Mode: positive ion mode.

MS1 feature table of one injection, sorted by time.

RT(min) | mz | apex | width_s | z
0.08 | 130.008 | 3.3e1 | 7 | -
0.11 | 143.964 | 3.7e1 | 4 | -
0.13 | 182.972 | 3.3e1 | 9 | -
0.20 | 154.973 | 3.0e1 | 11 | -
0.22 | 145.938 | 5.0e1 | 6 | -
0.23 | 130.011 | 3.1e1 | 25 | -
0.28 | 186.959 | 5.2e1 | 9 | -
0.31 | 117.938 | 4.6e1 | 38 | -
0.33 | 186.962 | 5.5e1 | 12 | -
0.35 | 142.961 | 3.4e1 | 3 | -
0.41 | 186.958 | 4.4e1 | 3 | -
0.49 | 182.965 | 3.0e1 | 9 | -
0.50 | 130.970 | 8.3e1 | 18 | -
0.50 | 186.958 | 4.4e1 | 3 | -
0.55 | 135.947 | 3.5e1 | 11 | -
0.61 | 145.936 | 4.7e1 | 7 | -
0.63 | 143.962 | 5.6e1 | 14 | -
0.63 | 118.945 | 4.4e1 | 21 | -
0.63 | 142.965 | 3.4e1 | 8 | -
0.67 | 112.115 | 3.9e1 | 4 | -
0.68 | 129.142 | 4.5e1 | 3 | -
0.71 | 201.978 | 1.0e2 | 4 | -
0.71 | 639.893 | 1.0e2 | 3 | -
0.71 | 100.026 | 7.1e1 | 3 | -
0.71 | 149.956 | 6.9e1 | 4 | -
0.71 | 105.006 | 5.5e1 | 4 | -
0.71 | 130.021 | 3.8e1 | 3 | -
0.71 | 152.042 | 3.7e1 | 5 | -
0.72 | 202.974 | 1.1e2 | 3 | -
0.72 | 384.929 | 1.0e2 | 4 | -
0.72 | 382.932 | 1.0e2 | 3 | -
0.72 | 638.892 | 9.7e1 | 3 | -
0.72 | 184.965 | 9.3e1 | 3 | -
0.72 | 312.921 | 9.0e1 | 3 | -
0.72 | 426.900 | 9.0e1 | 3 | -
0.72 | 183.967 | 8.8e1 | 4 | -
0.72 | 263.938 | 8.6e1 | 2 | -
0.72 | 214.917 | 8.5e1 | 3 | -
0.72 | 414.879 | 6.6e1 | 3 | -
0.72 | 524.910 | 6.5e1 | 3 | -
0.72 | 383.932 | 6.0e1 | 3 | -
0.72 | 411.928 | 5.7e1 | 3 | -
0.72 | 269.950 | 5.4e1 | 3 | -
0.72 | 442.876 | 5.1e1 | 2 | -
0.72 | 526.910 | 4.9e1 | 2 | -
0.72 | 270.949 | 4.1e1 | 3 | -
0.72 | 110.269 | 3.7e1 | 3 | -
0.72 | 328.905 | 3.6e1 | 4 | -
0.72 | 300.900 | 3.3e1 | 3 | -
0.72 | 156.018 | 3.0e1 | 4 | -
0.73 | 123.044 | 8.4e1 | 3 | -
0.73 | 265.934 | 6.4e1 | 4 | -
0.73 | 255.943 | 5.8e1 | 4 | -
0.73 | 151.955 | 5.1e1 | 3 | -
0.73 | 133.002 | 5.1e1 | 4 | -
0.73 | 654.874 | 5.1e1 | 3 | -
0.73 | 216.954 | 4.6e1 | 3 | -
0.73 | 224.909 | 3.8e1 | 3 | -
0.73 | 105.965 | 3.2e1 | 4 | -
0.74 | 153.952 | 3.0e1 | 4 | -
0.78 | 462.776 | 1.1e2 | 2 | -
0.83 | 348.784 | 1.1e2 | 3 | -
0.83 | 494.863 | 9.1e1 | 2 | -
0.84 | 131.057 | 1.1e2 | 3 | -
0.84 | 320.967 | 1.0e2 | 3 | -
0.84 | 275.854 | 9.9e1 | 2 | -
0.84 | 176.897 | 6.0e1 | 3 | -
0.84 | 106.053 | 5.4e1 | 4 | -
0.85 | 104.360 | 7.6e1 | 2 | -
0.85 | 134.049 | 3.0e1 | 4 | -
0.85 | 298.994 | 3.8e1 | 4 | -
0.85 | 104.404 | 3.6e1 | 2 | -
0.87 | 102.056 | 6.7e1 | 4 | -
0.87 | 113.074 | 4.6e1 | 3 | -
0.88 | 379.071 | 3.5e1 | 8 | 1
0.88 | 115.090 | 3.0e1 | 4 | -
0.89 | 301.046 | 7.0e1 | 3 | -
0.90 | 405.013 | 5.5e1 | 9 | -
0.90 | 157.099 | 4.5e1 | 2 | -
0.90 | 605.030 | 6.0e1 | 3 | -
0.92 | 203.153 | 9.6e1 | 3 | -
0.92 | 824.152 | 7.9e1 | 4 | -
0.92 | 235.094 | 4.7e1 | 3 | -
0.92 | 204.090 | 4.2e1 | 4 | -
0.93 | 475.183 | 1.1e2 | 3 | -
0.93 | 1067.336 | 9.5e1 | 2 | -
0.93 | 610.216 | 7.6e1 | 2 | -
0.93 | 545.145 | 7.5e1 | 3 | -
0.93 | 702.272 | 6.8e1 | 2 | -
0.93 | 1507.446 | 5.0e1 | 2 | -
0.93 | 109.031 | 4.9e1 | 8 | -
0.93 | 652.246 | 4.9e1 | 3 | -
0.93 | 351.081 | 2.9e1 | 4 | -
0.94 | 1163.319 | 8.5e1 | 3 | -
0.94 | 225.019 | 8.3e1 | 3 | -
0.94 | 1081.305 | 6.9e1 | 2 | -
0.94 | 820.088 | 6.6e1 | 2 | -
0.94 | 141.021 | 6.5e1 | 2 | -
0.94 | 238.041 | 6.3e1 | 2 | -
0.94 | 133.063 | 6.1e1 | 6 | -
